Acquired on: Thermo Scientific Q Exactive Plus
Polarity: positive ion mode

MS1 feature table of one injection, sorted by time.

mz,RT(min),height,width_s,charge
301.1407,13.77,7.1e5,3,-
269.2472,13.77,7.0e5,4,-
506.3602,13.78,8.2e5,5,2
786.2012,13.80,3.4e6,3,-
456.3341,13.80,2.7e6,4,2
214.2162,13.80,2.6e6,3,-
434.2928,13.80,1.7e6,3,-
791.1571,13.80,1.3e6,2,-
862.6077,13.80,7.0e5,9,1
434.3213,13.81,3.4e6,4,2
672.4517,13.81,2.8e6,5,1
672.4878,13.81,2.6e6,3,1
336.2740,13.82,2.5e6,3,-
341.2294,13.82,2.0e6,3,-
526.4305,13.82,1.9e6,3,-
319.2475,13.82,1.3e6,3,-
519.3283,13.82,8.9e5,2,-
484.3471,13.82,8.6e5,5,2
806.5814,13.84,2.6e6,3,1
412.3078,13.84,1.7e6,3,2
363.2737,13.84,1.6e6,3,-
644.4567,13.84,1.1e6,4,-
682.4834,13.84,9.3e5,6,2
688.4834,13.84,6.1e5,5,-
482.4038,13.85,4.9e6,3,1
512.3781,13.85,4.5e6,5,1
556.4047,13.85,3.4e6,5,1
326.1961,13.85,2.5e6,3,-
600.4307,13.85,2.1e6,5,-
344.2791,13.85,1.9e6,4,1
303.1801,13.85,1.9e6,2,-
285.1695,13.85,1.6e6,2,-
89.0584,13.85,1.4e6,6,-
473.3072,13.85,9.9e5,5,-
660.4701,13.85,9.1e5,6,2
113.5916,13.85,8.7e5,2,-
638.9582,13.85,7.2e5,7,-
767.5107,13.85,6.6e5,4,-
743.5136,13.85,6.3e5,5,1
429.2816,13.86,2.5e6,5,1
85.1001,13.86,1.4e6,6,-
89.0600,13.86,9.9e5,5,-
589.3909,13.86,8.0e5,3,-
407.2999,13.86,7.4e5,3,-
720.4504,13.86,7.1e5,4,-
765.4950,13.86,6.8e5,6,-
438.3782,13.88,3.5e6,4,1
85.1015,13.88,9.0e5,5,-
286.2737,13.88,8.3e5,2,-
676.4251,13.88,7.9e5,2,1
102.5851,13.88,6.5e5,2,-
517.3335,13.88,6.4e5,6,-
848.6286,13.89,4.2e6,9,1
459.3456,13.89,3.0e6,3,1
679.4588,13.89,2.7e6,5,-
424.8181,13.89,2.3e6,7,2
632.3993,13.89,1.5e6,2,-
545.3649,13.89,1.4e6,3,-
638.4572,13.89,1.2e6,7,1
853.5840,13.89,6.6e5,8,-
416.8066,13.89,6.5e5,9,-
557.3915,13.89,6.0e5,4,2
394.3519,13.90,1.8e6,3,-
529.3805,13.90,1.3e6,3,-
616.4435,13.90,1.1e6,7,1
435.8093,13.90,1.0e6,6,2
635.4329,13.91,3.3e6,3,1
507.3678,13.91,2.3e6,4,2
588.3724,13.91,2.2e6,2,-
613.4510,13.91,1.5e6,3,-
433.3314,13.91,1.3e6,5,2
327.2502,13.93,3.4e6,4,-
501.3389,13.93,1.9e6,3,1
165.1120,13.93,7.0e5,3,-
349.2730,13.93,6.5e5,5,-
350.3260,13.93,6.0e5,3,-
485.3551,13.94,3.7e6,4,2
544.3466,13.94,2.9e6,3,1
569.4252,13.94,2.7e6,3,-
686.4674,13.94,2.3e6,5,1
396.2190,13.94,2.0e6,4,1
247.2419,13.94,1.8e6,3,-
655.4584,13.94,1.7e6,3,-
758.5241,13.94,1.5e6,6,1
616.9455,13.94,9.4e5,6,-
213.1846,13.94,8.2e5,3,-
199.1690,13.94,6.6e5,3,-
525.3987,13.95,4.9e6,3,1
457.3127,13.95,4.1e6,3,1
732.5453,13.95,3.0e6,7,1
594.4310,13.95,1.4e6,6,2
435.3309,13.95,1.1e6,4,-
423.3616,13.95,8.4e5,4,-
441.3722,13.95,8.2e5,4,-
623.4332,13.95,6.6e5,4,2
500.3208,13.97,2.8e6,3,1
526.4304,13.97,1.7e6,3,-
482.4038,13.98,3.4e6,3,1
85.1001,13.98,2.0e6,4,-
572.4174,13.98,1.9e6,7,2
556.4055,13.98,1.8e6,3,-
417.3359,13.98,1.0e6,3,-
454.8282,13.98,1.0e6,3,-
97.4236,13.98,9.8e5,5,-
122.0962,13.98,6.6e5,80,-
413.2867,13.99,4.4e6,3,1
864.6238,13.99,3.0e6,2,1
550.4044,13.99,2.3e6,6,2
774.5557,13.99,1.9e6,5,1
432.8153,13.99,1.5e6,2,2
85.1015,13.99,1.4e6,4,-
720.4518,13.99,1.3e6,3,1
394.3519,13.99,1.2e6,4,-
391.3047,13.99,9.1e5,2,-
601.4197,13.99,6.5e5,4,2
438.3782,14.01,3.6e6,4,1
846.6129,14.01,1.3e6,6,1
443.8067,14.01,1.2e6,3,-
424.3630,14.01,1.2e6,4,-
579.4070,14.01,1.1e6,5,2
165.1119,14.01,1.0e6,4,-
484.3469,14.01,7.0e5,4,-
434.8017,14.01,6.5e5,6,-
200.9954,14.01,6.1e5,17,-
456.2949,14.02,3.2e6,3,1
512.3783,14.02,2.5e6,4,1
410.8029,14.02,2.4e6,3,2
346.2715,14.02,2.2e6,2,-
528.3912,14.02,2.2e6,6,2
676.4259,14.02,1.7e6,5,1
461.2504,14.02,1.6e6,3,1
432.3240,14.02,1.2e6,5,-
423.8104,14.02,7.7e5,7,2
421.7938,14.03,2.2e6,4,2
369.2609,14.03,2.0e6,3,-
283.2243,14.03,1.2e6,3,-
557.3945,14.03,7.8e5,5,2
649.4485,14.03,7.7e5,6,1
702.4987,14.03,7.5e5,5,-
261.2423,14.03,7.4e5,6,-
468.3526,14.04,3.8e6,3,1
632.3999,14.04,2.2e6,4,1
730.4937,14.04,1.9e6,5,1
506.3784,14.04,1.8e6,8,2
658.4727,14.04,1.1e6,6,1
388.7898,14.04,8.8e5,3,-
228.2322,14.04,8.7e5,3,-
462.3347,14.04,8.0e5,3,2
110.5216,14.04,7.8e5,3,-
564.2948,14.06,1.4e6,2,1
781.5276,14.06,9.5e5,3,1
535.3811,14.06,7.8e5,6,2
380.2766,14.06,6.0e5,3,-
299.2579,14.07,3.2e6,3,-
320.2793,14.07,2.6e6,3,-
614.4465,14.07,1.4e6,5,-
605.4226,14.07,1.1e6,6,-
321.2398,14.07,9.1e5,2,-
440.3214,14.07,9.1e5,3,-
281.2473,14.07,6.4e5,2,-
407.3627,14.08,3.4e6,3,1
424.3263,14.08,3.2e6,3,1
588.3733,14.08,2.7e6,3,1
737.5008,14.08,1.9e6,3,1
81.3930,14.08,1.1e6,3,-
513.3679,14.08,7.8e5,6,2
715.5191,14.08,6.3e5,3,-
418.3084,14.10,6.4e5,3,-
544.3471,14.11,4.3e6,3,1
693.4748,14.11,3.2e6,4,1
441.3723,14.11,1.0e6,4,1
549.3023,14.11,1.0e6,3,-
671.4931,14.11,1.0e6,3,1
430.2951,14.11,7.9e5,3,-
491.3553,14.11,7.2e5,6,2
110.5215,14.11,6.9e5,5,-
507.3675,14.11,6.7e5,4,-
146.9802,14.12,3.0e6,118,-
558.4476,14.12,2.1e6,6,-
380.3002,14.12,1.3e6,5,1
562.4003,14.12,7.6e5,5,-
818.5819,14.14,4.4e6,6,1
627.4667,14.14,2.3e6,3,1
484.3654,14.14,1.9e6,6,2
485.3552,14.14,1.5e6,6,2
774.5554,14.14,1.1e6,4,1
524.3716,14.14,6.4e5,7,1
500.3209,14.15,4.8e6,3,1
182.9850,14.15,3.6e6,19,1
505.2762,14.15,2.9e6,4,-
463.3420,14.15,2.4e6,4,2
200.2006,14.15,1.3e6,3,-
518.3738,14.15,9.7e5,5,-
129.9874,14.15,7.8e5,16,-
689.4922,14.15,6.9e5,7,2
579.4067,14.15,6.3e5,6,2
394.3158,14.16,2.9e6,4,1
730.5296,14.16,1.9e6,3,1
399.2712,14.16,1.7e6,4,-
583.4408,14.18,4.0e6,3,1
441.3291,14.18,2.7e6,4,2
744.5092,14.18,1.6e6,6,1
614.4463,14.18,1.6e6,6,1
443.2972,14.18,1.4e6,6,1
628.4982,14.18,8.6e5,3,-
621.3962,14.18,6.6e5,3,-
686.5036,14.19,4.1e6,3,1
438.3420,14.19,4.1e6,5,1
482.3680,14.19,3.7e6,5,1
427.3567,14.19,2.1e6,5,1
165.0907,14.19,1.4e6,6,-
658.4727,14.19,7.9e5,7,-
487.3231,14.19,7.4e5,6,1
445.3670,14.20,4.5e6,3,1
584.4723,14.20,1.6e6,3,-
820.5976,14.20,1.6e6,4,1
419.3161,14.20,1.2e6,3,-
577.3706,14.20,9.4e5,2,-
645.9658,14.20,9.4e5,6,2
445.3262,14.20,9.4e5,9,2
667.4786,14.20,8.6e5,9,2
690.4390,14.20,8.5e5,4,-
492.3626,14.20,8.4e5,6,2
336.2740,14.20,8.0e5,3,-
535.3804,14.20,7.6e5,5,-
570.4202,14.22,2.4e6,6,1
511.4030,14.22,1.5e6,5,-
461.2499,14.22,1.4e6,3,-
470.3500,14.22,1.2e6,6,2
184.9854,14.22,1.1e6,19,-
816.5656,14.22,9.1e5,7,-
776.5709,14.23,2.8e6,4,1
455.3333,14.23,1.2e6,4,-
646.4141,14.23,1.2e6,3,-
174.1276,14.23,8.5e5,141,-
128.1432,14.23,6.8e5,107,-
906.6702,14.24,3.3e6,7,1
540.4454,14.24,3.2e6,4,1
453.8391,14.24,3.0e6,9,2
464.8302,14.24,2.3e6,7,2
538.5182,14.24,1.6e6,18,-
602.3882,14.24,1.6e6,2,1
85.1001,14.24,1.4e6,8,-
601.4389,14.24,1.4e6,7,2
448.3372,14.24,1.3e6,6,2
623.4520,14.24,1.3e6,8,2
645.4653,14.24,1.2e6,6,1
533.3438,14.24,1.0e6,3,-
589.3018,14.24,1.0e6,4,-
501.3541,14.24,8.9e5,2,-
461.3614,14.24,8.7e5,3,-
513.3669,14.24,6.2e5,6,-
890.6023,14.24,6.2e5,6,-
526.3941,14.25,2.7e6,13,1
630.4412,14.25,6.9e5,3,2
496.4195,14.27,3.8e6,3,-
431.3510,14.27,2.2e6,3,-
693.4745,14.27,1.0e6,4,-
558.3629,14.27,1.0e6,3,-
280.2631,14.27,8.8e5,3,-
489.3174,14.27,6.4e5,3,-
459.3826,14.28,3.0e6,4,1
482.3978,14.28,2.4e6,3,1
559.3811,14.28,1.4e6,3,1
318.6944,14.28,1.2e6,4,2
536.3884,14.28,1.0e6,3,-
452.3935,14.29,4.9e6,3,1
482.3679,14.29,3.3e6,4,1
788.5351,14.29,2.1e6,5,1
649.4480,14.29,1.6e6,3,-
834.6122,14.29,1.2e6,6,1
383.3303,14.29,1.0e6,3,-
832.5973,14.29,9.6e5,8,1
85.1016,14.29,8.1e5,6,-
421.3782,14.29,6.9e5,3,-
605.4223,14.31,3.0e6,4,-
790.5870,14.31,2.0e6,5,1
579.4255,14.31,1.5e6,8,2
514.3757,14.31,1.4e6,4,2
904.6554,14.31,1.0e6,7,1
583.4411,14.31,6.7e5,2,-
492.3628,14.32,3.1e6,4,2
515.3548,14.32,2.5e6,5,1
408.3680,14.32,1.4e6,3,1
614.4467,14.32,8.9e5,4,-
463.8228,14.32,8.8e5,7,2
452.8313,14.32,8.4e5,5,2
514.3364,14.32,8.4e5,3,-
586.4149,14.32,6.3e5,5,-
136.0214,14.32,6.2e5,43,-
561.3965,14.33,4.6e6,3,1
461.3447,14.33,3.0e6,7,2
228.2321,14.33,1.5e6,2,-
539.4146,14.33,9.7e5,3,-
110.5216,14.33,7.6e5,8,-
438.3420,14.35,2.2e6,3,1
495.3885,14.35,2.1e6,3,-
557.4131,14.35,1.5e6,9,2
540.4455,14.35,8.3e5,4,-
734.4674,14.35,7.7e5,3,-
560.5002,14.35,6.9e5,7,-
333.1507,14.35,6.3e5,3,-
564.4026,14.35,6.2e5,6,2
470.3499,14.36,4.2e6,4,2
570.4207,14.36,1.5e6,4,-
746.5612,14.37,3.5e6,6,1
451.3624,14.37,3.4e6,4,1
341.2660,14.37,2.3e6,7,1
496.4199,14.37,1.4e6,3,1
690.4413,14.37,1.0e6,3,1
587.2857,14.37,1.0e6,3,1
470.3113,14.37,8.5e5,2,-
613.2987,14.37,7.0e5,3,-
542.3893,14.37,6.6e5,6,2
475.2662,14.37,6.4e5,2,-
702.5352,14.39,5.1e6,5,1
427.3026,14.39,4.8e6,3,1
526.3944,14.39,3.1e6,4,1
876.6239,14.39,2.5e6,6,1
535.3993,14.39,1.7e6,9,2
878.6376,14.39,1.4e6,3,1
498.3628,14.39,1.2e6,10,2
450.8149,14.39,9.3e5,3,2
439.8240,14.39,8.7e5,3,2
450.3786,14.39,8.1e5,2,-
646.4151,14.40,1.2e6,6,1
438.8159,14.40,7.2e5,7,2
520.3762,14.40,7.0e5,7,2
834.6136,14.41,2.8e6,3,1
426.3240,14.41,1.5e6,4,2
428.8019,14.41,1.2e6,3,-
417.8110,14.41,8.1e5,3,2
142.1589,14.41,7.9e5,90,-
100.1119,14.41,7.4e5,135,-
129.9875,14.41,6.2e5,16,-
482.3682,14.43,4.0e6,3,1
383.2765,14.43,1.2e6,3,1
628.4623,14.43,7.1e5,7,1
790.5874,14.44,4.6e6,4,1
602.3891,14.44,1.5e6,3,1
513.3868,14.44,1.4e6,10,2
447.3294,14.44,8.4e5,4,2
660.5154,14.44,7.2e5,6,-
438.3422,14.47,2.9e6,4,1
275.2581,14.47,8.7e5,3,-
297.2400,14.47,8.2e5,4,-
420.2141,14.47,7.2e5,3,-
591.3172,14.48,2.9e6,6,1
558.3630,14.48,1.5e6,3,1
334.2951,14.48,1.1e6,3,-
751.5171,14.48,7.4e5,3,1
613.2993,14.49,7.7e5,6,1
397.2947,14.49,7.4e5,3,-
394.3161,14.49,7.4e5,7,1
656.4936,14.49,7.3e5,5,-
439.3572,14.51,2.1e6,3,1
707.4909,14.51,1.2e6,3,1
452.3577,14.51,9.7e5,6,1
540.4100,14.52,1.4e6,5,-
482.8603,14.53,1.7e6,10,2
663.4647,14.53,1.6e6,4,1
612.4675,14.53,1.6e6,3,1
514.3369,14.53,1.3e6,3,1
470.3502,14.53,8.5e5,3,2
519.2925,14.53,8.0e5,3,-
744.5460,14.53,6.1e5,3,1
589.3016,14.54,2.2e6,4,1
496.3838,14.54,1.1e6,11,1
846.5776,14.54,7.8e5,6,1
493.8512,14.56,1.6e6,10,2
700.5198,14.56,1.3e6,4,1
448.3373,14.56,9.3e5,4,2
674.4865,14.56,6.7e5,10,2
619.4386,14.57,2.9e6,3,1
568.4415,14.57,2.7e6,4,1
597.4567,14.57,6.0e5,3,-
531.2735,14.58,2.8e6,3,1
576.3314,14.58,9.7e5,4,1
652.4735,14.58,8.7e5,9,2
964.7129,14.58,8.4e5,9,1
575.4123,14.60,4.0e6,4,1
656.4936,14.60,3.0e6,4,1
584.4361,14.60,1.2e6,3,1
553.4303,14.60,1.0e6,3,1
790.5877,14.60,7.8e5,4,1
452.3577,14.60,7.7e5,5,-
598.4883,14.60,6.8e5,4,-
746.5614,14.62,1.8e6,4,1
630.4598,14.62,1.1e6,9,2
490.3656,14.64,3.8e6,8,2
540.4098,14.64,1.8e6,4,1
509.4041,14.64,1.4e6,3,1
554.4622,14.64,7.9e5,3,1
702.5353,14.65,3.6e6,3,1
527.3839,14.65,1.8e6,10,2
256.2633,14.65,1.5e6,3,-
608.4469,14.65,1.4e6,8,2
492.8433,14.65,8.4e5,8,2
455.3449,14.65,7.6e5,6,2
465.3782,14.66,2.7e6,4,1
